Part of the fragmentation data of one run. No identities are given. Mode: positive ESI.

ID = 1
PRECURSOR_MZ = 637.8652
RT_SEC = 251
# 质荷比, 相对强度
86.1049, 520
136.0845, 241
155.1228, 223
171.1481, 475
173.0894, 223
176.0534, 244
189.0938, 292
199.1472, 358
199.1815, 680
200.1864, 301
203.0615, 238
207.0667, 548
210.0796, 217
227.1780, 999
261.0884, 241
272.0641, 223
281.2486, 202
285.2364, 202
326.2437, 759
327.2458, 454
344.1796, 346
359.1100, 232
363.2107, 220
388.2075, 196
405.2355, 196
419.2725, 208
425.3114, 689
425.7067, 220
426.2278, 205
433.7554, 202
508.2624, 202
524.7862, 310
525.7673, 199
542.2485, 253
555.2731, 295
637.8644, 454

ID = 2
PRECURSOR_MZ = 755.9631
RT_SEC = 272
# 质荷比, 相对强度
84.0893, 141
86.1043, 163
87.1068, 134
136.0794, 240
137.1179, 114
159.0941, 118
171.1220, 161
201.1243, 195
203.1111, 134
242.1878, 118
262.1653, 114
263.0995, 122
288.1374, 126
292.1299, 124
293.1869, 114
334.7036, 137
375.1783, 122
421.1833, 114
443.2456, 130
457.2319, 163
463.7840, 114
513.2936, 128
519.2711, 114
524.2093, 141
547.1567, 120
560.8184, 120
570.3347, 122
593.8335, 116
596.7823, 128
612.9003, 176
641.3931, 130
648.3391, 116
699.4322, 143
748.0145, 122
754.3210, 165
755.9645, 999

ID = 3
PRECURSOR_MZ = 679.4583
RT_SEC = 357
# 质荷比, 相对强度
116.0713, 111
117.0972, 165
137.1343, 126
193.9517, 117
197.1316, 100
199.1854, 102
209.1253, 124
217.1606, 135
219.2130, 119
261.2169, 137
278.0940, 139
279.0793, 111
281.1453, 130
285.2632, 106
298.0986, 122
328.1863, 100
333.0694, 124
337.2356, 174
347.8536, 141
365.1054, 119
366.1735, 102
367.2013, 106
372.2197, 113
376.1495, 106
429.7531, 106
497.0052, 172
544.2735, 132
583.1192, 132
598.6004, 126
621.6324, 109
624.8134, 137
625.3999, 115
643.5603, 145
674.2504, 113
676.5182, 102
679.4613, 999

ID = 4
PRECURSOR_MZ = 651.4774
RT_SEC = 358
# 质荷比, 相对强度
81.0785, 77
110.0777, 93
149.1168, 80
198.1432, 101
203.1776, 108
214.0144, 105
230.1139, 104
241.1621, 112
241.1991, 97
251.2012, 102
292.0582, 79
301.2575, 80
333.1420, 91
335.2115, 77
336.1128, 97
337.2330, 999
338.2411, 174
339.2030, 83
340.2545, 82
344.8201, 91
355.2275, 83
369.1350, 97
379.6582, 129
397.3314, 82
413.3469, 79
439.3250, 104
440.3630, 85
467.2542, 79
480.9615, 97
481.7509, 97
493.2190, 79
501.3176, 83
538.8749, 77
606.0794, 101
610.0204, 83
649.3524, 82

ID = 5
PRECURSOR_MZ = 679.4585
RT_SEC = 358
# 质荷比, 相对强度
69.9610, 132
130.0936, 150
152.0583, 135
164.0792, 122
168.1113, 167
173.0620, 119
173.0882, 137
183.1576, 174
186.1395, 143
197.0812, 128
199.0226, 130
199.1460, 148
205.0831, 111
257.0536, 126
257.1971, 109
258.1448, 185
262.0784, 150
276.2206, 126
296.1008, 126
299.6964, 109
337.2396, 111
341.1311, 117
359.2264, 176
367.1514, 122
417.3532, 113
444.9632, 139
455.1769, 119
456.2972, 117
463.2534, 113
470.2535, 124
472.1478, 124
485.2341, 128
590.1335, 115
620.0767, 122
643.0354, 150
679.4542, 999

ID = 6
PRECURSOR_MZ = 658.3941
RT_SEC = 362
# 质荷比, 相对强度
118.0972, 557
120.0863, 509
138.0294, 509
142.1346, 480
157.1046, 442
161.1364, 548
164.9321, 500
179.0834, 490
184.0113, 432
201.1143, 500
217.0784, 576
252.0870, 471
282.8541, 442
321.2050, 471
345.2112, 538
368.3330, 576
397.9295, 500
400.8653, 471
416.9552, 413
431.3282, 442
442.7435, 576
481.1267, 480
482.3688, 999
499.3739, 509
507.2227, 432
534.6374, 509
542.5167, 519
560.0983, 557
563.1747, 432
568.0581, 432
592.2166, 500
612.2507, 490
636.3034, 500
637.1310, 471
645.1895, 509
655.3885, 509

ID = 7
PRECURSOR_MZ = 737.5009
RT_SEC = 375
# 质荷比, 相对强度
144.1801, 114
146.0597, 116
180.9131, 107
186.0828, 105
198.9919, 118
227.1355, 169
227.1714, 136
258.1515, 142
273.1538, 110
285.1492, 149
319.3019, 116
326.2483, 116
335.0715, 105
359.2872, 116
365.1549, 110
367.1976, 118
393.3238, 129
404.2239, 107
415.1596, 123
438.2046, 280
439.1918, 107
441.8411, 112
442.0668, 147
459.2494, 134
462.0396, 131
489.1704, 105
489.9577, 110
502.2439, 110
542.3276, 110
550.9255, 105
591.9175, 136
611.1552, 145
636.1789, 142
644.3071, 123
681.1176, 158
737.5020, 999

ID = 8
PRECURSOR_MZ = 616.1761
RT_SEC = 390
# 质荷比, 相对强度
110.0758, 96
153.9173, 93
160.1241, 101
162.0186, 98
199.0259, 92
219.1074, 82
226.1303, 122
231.1407, 79
276.1355, 107
282.1633, 101
282.2668, 104
285.2368, 87
311.2484, 82
350.2942, 87
352.7950, 90
401.3401, 82
409.3362, 107
439.1091, 85
453.3774, 90
484.1762, 87
498.1469, 150
503.0780, 79
504.8362, 82
555.1616, 107
557.1638, 465
558.1678, 414
558.2787, 81
559.1622, 95
564.3277, 117
571.1909, 81
571.3334, 98
574.1402, 85
583.2546, 81
609.1870, 85
614.1802, 202
616.1765, 999

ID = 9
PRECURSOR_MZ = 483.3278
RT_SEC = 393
# 质荷比, 相对强度
54.9302, 132
86.1155, 132
98.0705, 144
98.9880, 132
104.1143, 226
107.0562, 122
112.0910, 141
121.1103, 127
133.1050, 151
142.9560, 144
145.1293, 172
168.1425, 139
171.1211, 118
184.0746, 999
184.1088, 122
185.0795, 360
185.1425, 170
193.0257, 179
239.1416, 163
257.1880, 163
264.0359, 130
271.0948, 146
293.1330, 118
299.2536, 219
311.2581, 398
312.2606, 165
339.2972, 127
341.1061, 170
345.9769, 120
355.1885, 118
355.2597, 125
359.1707, 137
397.2288, 118
422.0209, 160
447.2523, 132
447.2943, 115

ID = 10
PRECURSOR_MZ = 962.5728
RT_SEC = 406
# 质荷比, 相对强度
100.0864, 104
184.0707, 116
210.1401, 125
285.0919, 150
295.2464, 116
313.2765, 947
337.2652, 111
338.0396, 109
343.3192, 148
366.7174, 141
393.2312, 204
400.3602, 127
436.2753, 511
436.3549, 141
437.2849, 157
437.3604, 100
453.7024, 111
454.2920, 999
455.2906, 649
456.2974, 200
456.3526, 127
473.3408, 125
497.3474, 98
498.3752, 98
499.2720, 145
508.3336, 111
518.3243, 195
521.3370, 100
526.1979, 114
617.1895, 188
645.3564, 161
670.6520, 120
737.8988, 98
789.3177, 107
798.0484, 107
846.5294, 139

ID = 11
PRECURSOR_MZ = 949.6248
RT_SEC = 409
# 质荷比, 相对强度
82.9466, 52
104.1130, 84
184.0790, 65
201.1789, 44
203.1034, 38
253.1956, 48
291.0392, 39
306.1202, 40
331.4019, 43
361.2670, 39
408.2733, 50
430.1229, 39
454.4724, 35
459.2395, 34
478.3230, 73
479.3181, 44
480.3431, 52
481.2829, 39
494.9276, 34
495.8493, 36
496.3370, 999
496.9773, 34
497.3396, 451
497.4826, 50
498.3424, 111
518.3243, 120
519.3223, 37
519.3997, 56
534.2878, 55
585.8088, 38
621.2047, 36
669.1791, 34
681.5046, 67
762.9673, 35
781.4890, 36
782.4840, 35

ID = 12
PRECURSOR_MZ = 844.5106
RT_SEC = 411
# 质荷比, 相对强度
86.1080, 65
87.0494, 58
104.1135, 188
105.1174, 42
132.0840, 43
138.0529, 43
165.1300, 52
194.1096, 59
210.0836, 45
227.0995, 51
233.1665, 55
281.1387, 50
312.9335, 42
329.1233, 42
352.2495, 71
354.1735, 44
360.9695, 43
371.1658, 53
385.2795, 47
389.0579, 54
392.1970, 45
436.4008, 45
458.9681, 48
459.2465, 128
460.2558, 117
463.2238, 42
486.7508, 95
487.5449, 65
496.3311, 46
515.2821, 60
518.3201, 999
519.3264, 302
520.3363, 91
543.3093, 44
544.3141, 90
803.1559, 46

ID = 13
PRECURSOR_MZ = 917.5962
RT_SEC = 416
# 质荷比, 相对强度
104.1118, 26
155.0138, 27
173.0254, 26
184.0750, 27
216.0604, 48
266.2829, 30
267.2866, 26
283.9149, 28
284.2979, 37
308.2934, 36
339.2320, 28
339.2901, 347
340.2906, 66
419.2602, 40
438.2960, 452
439.3017, 102
440.3014, 49
460.2719, 29
461.0227, 34
462.2937, 222
463.3070, 46
477.9534, 24
479.0057, 30
480.3073, 999
480.4109, 41
481.3091, 245
482.2567, 68
482.3179, 93
482.3590, 86
483.2572, 38
483.3701, 33
484.1050, 28
502.2815, 32
504.3348, 31
544.3223, 38
630.2756, 28

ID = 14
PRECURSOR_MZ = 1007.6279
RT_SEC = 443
# 质荷比, 相对强度
106.0589, 68
150.0210, 33
173.0307, 38
184.0748, 73
185.0807, 35
303.1406, 33
310.3133, 39
319.0250, 39
322.3926, 43
332.3622, 46
341.3028, 308
342.3059, 64
343.3100, 56
392.4645, 34
413.8560, 38
421.3082, 33
449.4865, 42
464.3093, 152
464.3715, 39
465.3181, 91
480.3555, 32
482.2132, 31
482.3237, 999
483.2308, 65
483.3282, 279
484.3452, 37
489.2007, 34
495.3268, 35
526.3014, 180
534.2838, 35
570.2827, 46
629.1434, 40
639.4063, 32
689.3124, 36
898.3811, 32
902.5387, 36

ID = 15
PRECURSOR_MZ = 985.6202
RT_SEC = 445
# 质荷比, 相对强度
120.9721, 44
141.1763, 40
210.0832, 38
233.9346, 39
236.8777, 34
288.1169, 46
310.3068, 32
343.3078, 28
370.7421, 30
421.2586, 37
437.3931, 27
443.2526, 34
444.2608, 31
461.2607, 121
463.5396, 28
464.3048, 44
466.2227, 33
469.2578, 32
482.3228, 73
483.3317, 32
499.7735, 29
503.1655, 31
503.9476, 32
504.0353, 31
504.3039, 999
504.4069, 38
505.3048, 365
506.3007, 50
508.2633, 59
614.3721, 29
631.1736, 27
779.3849, 27
867.6180, 30
922.5638, 28
958.5123, 31
981.5554, 28

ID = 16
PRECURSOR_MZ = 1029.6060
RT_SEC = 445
# 质荷比, 相对强度
103.9102, 103
187.1523, 178
204.0850, 124
248.8717, 178
311.1983, 94
341.3013, 257
343.3078, 110
367.3035, 143
443.2578, 105
461.2603, 101
482.3215, 222
483.3337, 229
501.2944, 103
504.2183, 140
504.3025, 999
504.3656, 110
505.3063, 119
524.3909, 112
526.2743, 185
527.2827, 164
530.2200, 166
537.3679, 98
546.3491, 108
547.3566, 96
547.3934, 94
548.2956, 526
593.2276, 117
610.3090, 117
635.2554, 110
706.3724, 129
714.3672, 110
749.5042, 197
778.4862, 110
811.7404, 110
1027.6844, 98
1029.5950, 140

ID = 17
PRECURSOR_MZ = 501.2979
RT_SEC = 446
# 质荷比, 相对强度
99.1225, 53
120.9704, 87
164.0129, 74
177.1632, 49
178.0002, 55
178.1434, 57
184.0702, 55
195.0062, 49
210.0551, 71
224.1380, 62
266.0489, 75
277.2167, 58
301.1511, 63
309.7458, 50
312.1469, 55
313.2752, 49
326.1123, 50
341.3037, 180
342.8340, 61
381.2888, 114
385.3309, 55
395.7170, 78
401.1848, 71
413.2425, 49
419.3828, 56
443.2530, 135
444.2559, 65
457.2589, 52
458.9309, 50
461.1647, 50
461.1946, 71
461.2632, 999
462.2652, 70
465.2204, 61
478.8242, 60
486.2912, 51

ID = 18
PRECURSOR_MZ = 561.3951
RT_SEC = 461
# 质荷比, 相对强度
85.0692, 115
89.0619, 86
121.0883, 90
131.0877, 92
144.1037, 121
167.0797, 96
207.1324, 107
209.1168, 111
231.1405, 82
243.2132, 94
244.0665, 84
248.2549, 125
266.8793, 101
269.1703, 96
295.1272, 101
295.1648, 84
297.1386, 100
323.2573, 117
328.2010, 103
334.1044, 98
336.2005, 98
337.1853, 137
351.3140, 121
371.2082, 96
371.2503, 84
384.2426, 107
385.1762, 88
387.2175, 90
391.2491, 94
423.2303, 86
431.1886, 88
434.8950, 88
457.3134, 121
559.3656, 84
559.4597, 84
561.4009, 999

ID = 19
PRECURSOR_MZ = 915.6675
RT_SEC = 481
# 质荷比, 相对强度
150.0847, 47
174.0419, 61
186.0831, 58
262.2271, 53
263.1034, 53
265.2908, 56
314.0745, 52
325.2192, 51
327.3053, 51
344.9610, 50
374.2558, 62
377.2652, 78
383.9704, 50
393.3008, 46
401.2207, 54
402.2610, 58
403.2859, 45
417.1960, 46
437.2284, 64
445.0776, 47
447.0088, 54
490.3501, 48
492.6991, 57
523.2236, 47
526.9770, 59
536.8106, 45
537.3933, 999
538.3973, 265
538.4661, 83
539.3954, 135
540.3942, 80
541.4250, 70
657.3562, 49
834.6705, 49
854.7641, 55
911.6050, 50

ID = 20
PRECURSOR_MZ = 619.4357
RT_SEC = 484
# 质荷比, 相对强度
99.8781, 155
135.0871, 155
141.1629, 160
142.9491, 198
147.1046, 137
149.0808, 157
161.1370, 169
181.0112, 169
185.0733, 140
191.1197, 152
196.1148, 198
199.0222, 232
213.0072, 183
243.0836, 129
245.1272, 160
246.1397, 149
259.1240, 218
262.0408, 137
273.9831, 218
275.1755, 146
277.1244, 135
291.2319, 335
300.2888, 157
301.1377, 186
334.2397, 157
349.2389, 243
377.2657, 146
380.2639, 146
421.1605, 146
443.3353, 163
450.3821, 172
459.3799, 149
483.2458, 232
565.2734, 132
617.3992, 146
619.4406, 999

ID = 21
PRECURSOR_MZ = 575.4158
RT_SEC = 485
# 质荷比, 相对强度
97.1126, 92
115.0291, 92
137.0650, 96
164.9315, 133
175.0796, 111
175.1191, 86
177.0710, 107
182.0867, 92
199.0628, 88
205.0499, 86
209.1232, 99
239.0870, 133
240.2440, 81
246.1118, 84
247.1982, 84
283.1732, 86
289.2229, 107
311.2562, 92
336.8507, 88
337.1427, 97
339.1934, 86
369.3489, 176
386.2650, 118
387.9898, 92
397.3415, 193
398.3599, 82
419.1725, 99
471.2909, 112
485.3372, 103
489.2784, 169
501.3686, 90
506.6792, 109
509.2688, 81
509.9599, 88
527.3433, 99
575.4099, 999

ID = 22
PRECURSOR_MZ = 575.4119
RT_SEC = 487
# 质荷比, 相对强度
115.0267, 109
125.0308, 93
133.0913, 118
143.0197, 120
165.9205, 99
182.9913, 104
189.9917, 109
207.9994, 139
224.1409, 100
229.1534, 81
241.0390, 93
244.8996, 83
251.1260, 107
253.2599, 95
265.1871, 88
283.2596, 127
306.1285, 90
308.1909, 102
328.1400, 115
335.2538, 85
337.2805, 100
352.2501, 118
369.3365, 92
378.2580, 99
385.2060, 92
397.3509, 167
403.2339, 83
469.3154, 85
471.2871, 92
489.3029, 116
489.3125, 194
491.3051, 88
494.3771, 88
572.5219, 100
573.5021, 143
575.4119, 999

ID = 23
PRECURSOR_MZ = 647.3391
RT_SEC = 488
# 质荷比, 相对强度
117.0383, 85
132.1097, 97
133.0889, 77
169.0562, 93
239.1323, 79
259.1299, 83
269.1769, 79
281.1289, 76
291.2350, 71
293.2180, 80
297.2758, 83
301.1750, 106
332.2758, 70
333.1133, 73
335.2719, 87
341.1764, 71
341.2419, 71
342.1750, 90
345.1652, 73
347.1948, 305
347.2610, 71
348.2003, 138
350.2766, 85
366.2728, 77
367.2435, 74
374.2477, 83
401.1845, 80
418.2316, 76
437.0576, 105
464.0803, 71
469.3781, 82
470.3550, 76
525.1528, 85
527.3918, 125
645.4130, 97
647.3445, 999

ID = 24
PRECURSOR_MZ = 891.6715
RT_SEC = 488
# 质荷比, 相对强度
133.0912, 28
234.1086, 24
345.2488, 31
347.1854, 27
369.3302, 24
375.2521, 25
375.2906, 36
377.2629, 68
377.2993, 65
378.3023, 31
379.1436, 24
411.1880, 25
421.2820, 24
422.2250, 24
425.2243, 29
443.2590, 23
457.2072, 24
463.2885, 30
469.2462, 29
470.2165, 25
485.2219, 24
487.2717, 25
509.3301, 24
516.4700, 26
533.1228, 27
537.3943, 999
537.5335, 28
538.2145, 24
538.3965, 440
538.4680, 30
539.3941, 182
539.4617, 43
540.3833, 42
541.3424, 30
592.2682, 25
623.1655, 24

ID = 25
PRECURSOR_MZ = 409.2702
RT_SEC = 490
# 质荷比, 相对强度
80.0706, 140
93.0771, 138
94.9965, 117
97.0770, 132
105.0767, 121
113.0068, 999
118.0564, 117
169.0296, 373
169.0613, 121
183.0583, 55
186.0801, 96
189.0857, 83
233.1454, 100
237.1813, 100
267.2301, 64
287.2005, 98
289.1442, 55
318.3511, 111
321.2091, 81
333.2366, 79
339.2618, 43
376.2885, 79
389.2895, 81
391.3356, 74
407.1629, 58
407.1909, 55
407.3955, 107

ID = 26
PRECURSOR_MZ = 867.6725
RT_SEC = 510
# 质荷比, 相对强度
109.0707, 40
135.0128, 35
141.0680, 40
184.0760, 40
200.8920, 38
204.0911, 49
249.0981, 35
262.0562, 36
281.9393, 37
283.1020, 33
317.1534, 37
333.2039, 38
349.2328, 43
350.2637, 38
351.1426, 35
351.2133, 66
353.1524, 49
380.2125, 40
383.1718, 34
383.3594, 36
435.2432, 36
443.7528, 39
478.1584, 36
507.1385, 38
530.0289, 36
535.5165, 43
537.3933, 999
537.4971, 40
538.1141, 42
538.3987, 426
539.3967, 182
540.3903, 73
541.4717, 42
542.2444, 36
542.3582, 44
606.5545, 40

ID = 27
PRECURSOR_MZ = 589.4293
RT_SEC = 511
# 质荷比, 相对强度
91.9360, 120
115.0865, 141
117.0588, 116
121.0645, 122
159.1372, 111
178.1277, 88
204.0319, 88
216.0962, 88
231.0653, 90
235.1289, 124
236.1573, 84
281.1427, 124
285.1431, 94
293.1844, 92
301.1823, 96
304.8155, 101
310.2675, 107
314.2860, 120
319.2674, 86
320.2734, 122
326.2562, 124
329.2034, 94
341.1873, 109
353.2622, 135
353.2883, 111
379.2835, 99
411.3498, 131
411.3781, 105
473.2990, 109
517.2391, 122
531.2571, 86
574.6314, 137
586.4086, 101
587.3742, 137
587.4633, 118
589.4290, 999

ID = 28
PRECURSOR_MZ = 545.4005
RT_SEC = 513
# 质荷比, 相对强度
95.0588, 57
104.1192, 64
118.0953, 72
120.1083, 78
123.0847, 65
125.0752, 77
135.1006, 54
140.0759, 58
156.1099, 55
163.1159, 59
165.0918, 58
177.0017, 73
181.1619, 61
187.1419, 66
191.0011, 65
205.0777, 70
216.1602, 59
238.1159, 59
242.2872, 52
259.1362, 61
260.1355, 62
275.0990, 64
281.1356, 82
321.2376, 71
384.3674, 54
389.3327, 57
409.3076, 61
448.0681, 63
451.3265, 79
474.1938, 51
483.2927, 52
507.0714, 59
521.2515, 51
543.2681, 59
543.3746, 63
545.3994, 999

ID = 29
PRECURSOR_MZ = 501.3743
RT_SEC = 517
# 质荷比, 相对强度
79.0653, 108
111.1208, 85
124.9485, 62
135.0868, 58
137.0576, 83
137.1321, 46
149.0975, 64
150.9185, 40
153.0922, 41
155.0190, 53
164.9361, 47
184.0793, 49
186.1317, 99
189.1650, 32
201.1627, 58
204.1423, 90
221.1333, 33
237.1048, 73
258.1229, 85
271.0391, 67
281.1323, 42
314.2115, 53
345.2303, 73
368.3300, 68
379.2133, 51
413.9739, 44
432.2089, 67
434.1783, 54
457.2667, 55
457.3644, 40
467.3062, 37
495.2700, 59
498.2842, 81
499.3616, 49
499.4549, 51
501.3772, 999

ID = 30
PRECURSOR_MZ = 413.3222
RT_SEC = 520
# 质荷比, 相对强度
80.9551, 128
95.0918, 81
123.1156, 85
125.1108, 100
131.8969, 43
133.1119, 101
135.0105, 82
150.1357, 78
160.1265, 68
169.1079, 88
173.1329, 104
174.1414, 79
193.1914, 62
201.1232, 72
206.9608, 91
208.1493, 54
210.0492, 71
212.9081, 59
217.1960, 94
224.9659, 60
231.2070, 59
238.1926, 88
246.9100, 59
251.1321, 84
278.9102, 54
316.2692, 54
323.6721, 54
337.2073, 47
344.2264, 85
353.3401, 53
365.2083, 65
372.0705, 93
375.2405, 47
397.3000, 59
409.0061, 51
413.3224, 999

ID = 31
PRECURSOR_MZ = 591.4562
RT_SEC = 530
# 质荷比, 相对强度
82.9539, 102
86.1042, 250
107.0909, 116
129.1082, 109
145.0738, 145
151.0866, 107
155.0137, 121
184.0794, 189
227.1371, 206
250.1779, 107
281.1449, 187
286.0691, 121
291.1548, 170
293.2046, 257
294.2111, 131
298.2697, 126
321.2391, 371
321.2746, 112
322.2490, 107
339.2061, 116
346.0202, 114
383.2527, 119
385.1190, 116
413.3179, 126
423.3029, 114
427.1725, 167
431.2702, 107
537.3889, 213
544.3654, 116
547.2493, 116
564.0803, 109
588.5454, 150
589.3360, 133
589.4232, 230
589.4765, 104
591.4606, 999

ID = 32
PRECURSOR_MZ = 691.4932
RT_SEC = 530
# 质荷比, 相对强度
127.0387, 112
133.1299, 126
163.1561, 147
176.0848, 108
184.0786, 133
198.0757, 108
217.1954, 206
231.8567, 101
284.8064, 156
325.1607, 124
345.2626, 126
351.2349, 103
353.0964, 147
378.2761, 105
383.2021, 117
408.3260, 110
412.1387, 112
414.1428, 117
414.3289, 144
415.2236, 147
494.3136, 147
496.4550, 147
512.4649, 126
518.4673, 131
521.2411, 119
537.3931, 172
553.3019, 115
579.2126, 163
584.7130, 108
642.1379, 124
660.8906, 105
670.6255, 119
674.1409, 99
688.5133, 121
688.6385, 112
691.4944, 999

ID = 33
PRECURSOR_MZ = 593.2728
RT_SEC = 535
# 质荷比, 相对强度
82.0802, 128
82.9541, 117
131.0854, 130
141.0231, 149
161.0710, 158
177.0729, 117
181.0842, 155
185.0808, 130
196.0947, 133
210.9748, 114
212.0850, 112
239.0891, 137
277.2262, 160
293.2095, 224
307.2245, 126
310.3508, 126
341.3628, 117
346.3870, 167
414.1556, 130
447.2013, 153
453.3005, 112
459.2534, 126
461.2251, 114
470.2367, 126
498.5664, 133
533.2535, 272
534.2511, 217
537.3884, 359
539.4335, 121
561.1485, 114
563.2742, 112
566.2929, 114
573.3109, 121
591.2535, 137
591.4694, 190
593.2736, 999

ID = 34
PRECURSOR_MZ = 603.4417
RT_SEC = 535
# 质荷比, 相对强度
90.0644, 150
91.0626, 156
131.0786, 101
145.1051, 121
146.9860, 139
177.9867, 114
190.8087, 134
191.1356, 108
199.0957, 176
222.1423, 90
227.1294, 108
242.1726, 125
261.1912, 119
295.1236, 106
319.2560, 123
320.2477, 112
323.2464, 97
323.2964, 106
337.1194, 128
363.1254, 158
383.2845, 128
384.3008, 130
397.3591, 90
455.3385, 119
471.2804, 95
502.3240, 121
517.2288, 108
537.3875, 106
538.3980, 119
538.4321, 110
540.3249, 95
541.8647, 119
564.8085, 125
601.3612, 90
601.5026, 106
603.4443, 999

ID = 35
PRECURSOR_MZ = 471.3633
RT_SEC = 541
# 质荷比, 相对强度
81.0877, 159
107.0893, 78
155.0144, 152
175.0215, 163
175.1162, 127
184.8948, 118
217.0851, 112
218.1495, 125
239.1420, 98
251.0412, 116
255.0602, 89
267.2664, 105
299.1986, 98
301.2376, 161
323.1472, 83
329.1783, 145
332.1133, 107
339.2259, 134
346.9838, 92
348.3107, 80
358.1962, 154
366.2962, 80
373.1801, 76
375.2835, 103
377.3195, 125
394.1057, 98
405.2166, 123
409.1998, 148
414.3064, 89
422.2993, 74
429.4329, 121
438.2310, 87
442.3395, 98
462.4681, 121
469.3030, 101
471.3645, 999

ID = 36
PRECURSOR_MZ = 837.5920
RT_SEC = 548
# 质荷比, 相对强度
95.0995, 234
111.1250, 203
147.9952, 127
184.0750, 642
184.1151, 190
200.1265, 219
260.1003, 166
265.1417, 135
267.1165, 185
280.2664, 166
323.1790, 154
361.2721, 172
373.1334, 148
405.3000, 154
418.3373, 133
418.3739, 130
457.2582, 135
466.3141, 156
475.9790, 125
478.7282, 143
533.3707, 140
537.3933, 822
538.3940, 362
557.2897, 133
582.3472, 125
584.2532, 140
594.2803, 133
629.8527, 133
656.6423, 130
693.5997, 125
755.0347, 130
776.5889, 127
780.5620, 143
820.5449, 154
834.6310, 130
837.5888, 999

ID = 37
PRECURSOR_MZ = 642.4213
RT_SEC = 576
# 质荷比, 相对强度
113.1349, 156
117.0971, 136
133.0894, 277
142.1086, 185
144.0797, 465
166.0989, 136
175.1472, 136
182.8995, 136
188.1041, 168
205.1487, 143
210.1175, 163
217.1136, 176
222.1392, 156
229.1499, 200
254.1384, 134
276.1613, 146
287.8102, 146
293.2312, 171
313.2992, 153
331.1493, 153
332.6776, 148
336.2584, 205
339.2394, 143
392.3031, 151
505.2819, 139
535.4929, 136
567.2722, 143
587.2640, 143
599.4272, 146
613.3360, 245
639.3386, 136
639.9720, 143
640.4084, 544
640.5202, 158
640.9072, 999
642.4211, 927

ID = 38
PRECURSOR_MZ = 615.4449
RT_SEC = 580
# 质荷比, 相对强度
123.0472, 102
125.0373, 126
149.0974, 102
175.1052, 126
179.2033, 100
184.8916, 97
187.1091, 165
208.1204, 104
233.1908, 106
241.8325, 112
247.9855, 104
256.2292, 100
257.2324, 104
266.7103, 114
294.1342, 122
298.1879, 100
305.2800, 97
306.8484, 130
307.2281, 97
309.0949, 95
333.1820, 114
359.9355, 106
363.2543, 100
367.2623, 110
377.2530, 102
399.0688, 130
408.7446, 112
415.2729, 152
444.2008, 116
515.3138, 93
530.3629, 114
537.3856, 93
568.4474, 112
613.4153, 93
613.5458, 165
615.4419, 999

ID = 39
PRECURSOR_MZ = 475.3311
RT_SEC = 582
# 质荷比, 相对强度
97.1083, 121
118.0843, 102
149.0973, 95
181.0868, 100
191.0669, 91
191.1493, 100
194.0901, 93
203.1748, 131
209.0793, 95
215.1379, 136
215.1495, 83
216.1307, 114
228.1399, 91
229.1380, 91
248.0824, 121
249.1481, 104
251.0478, 81
258.1867, 999
258.2599, 110
259.1869, 274
260.1962, 134
262.1526, 81
293.1667, 114
308.2113, 102
358.2704, 85
363.2087, 87
416.2821, 121
417.2601, 87
419.2277, 85
427.3539, 125
428.3819, 97
429.2751, 104
431.1924, 91
473.2708, 97
473.3161, 229
473.3564, 168

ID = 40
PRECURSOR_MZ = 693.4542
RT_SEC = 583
# 质荷比, 相对强度
84.0511, 52
102.0687, 61
149.0779, 58
164.1251, 71
184.0762, 58
193.0835, 53
203.0303, 51
211.0956, 187
217.0757, 64
242.2905, 63
272.1231, 72
283.2624, 51
284.8169, 52
320.1730, 57
333.1964, 60
349.2736, 52
350.2638, 55
358.1500, 52
387.0491, 68
413.3307, 58
437.2144, 110
438.2141, 115
459.2109, 56
483.2791, 73
483.3753, 61
484.3766, 90
505.3483, 359
505.4124, 71
506.3473, 99
511.2290, 55
580.3719, 59
614.6442, 53
675.5930, 54
691.4697, 110
691.9299, 61
693.4565, 999

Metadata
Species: Mus musculus
Mass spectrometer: maXis
Extract: methanol-water (1:1)
Genotype: germ free
Sex: female
Health: healthy
Method: extraction methanol-water (1:1); C18 positive ESI
Study: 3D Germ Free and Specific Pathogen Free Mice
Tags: mouse
Accession: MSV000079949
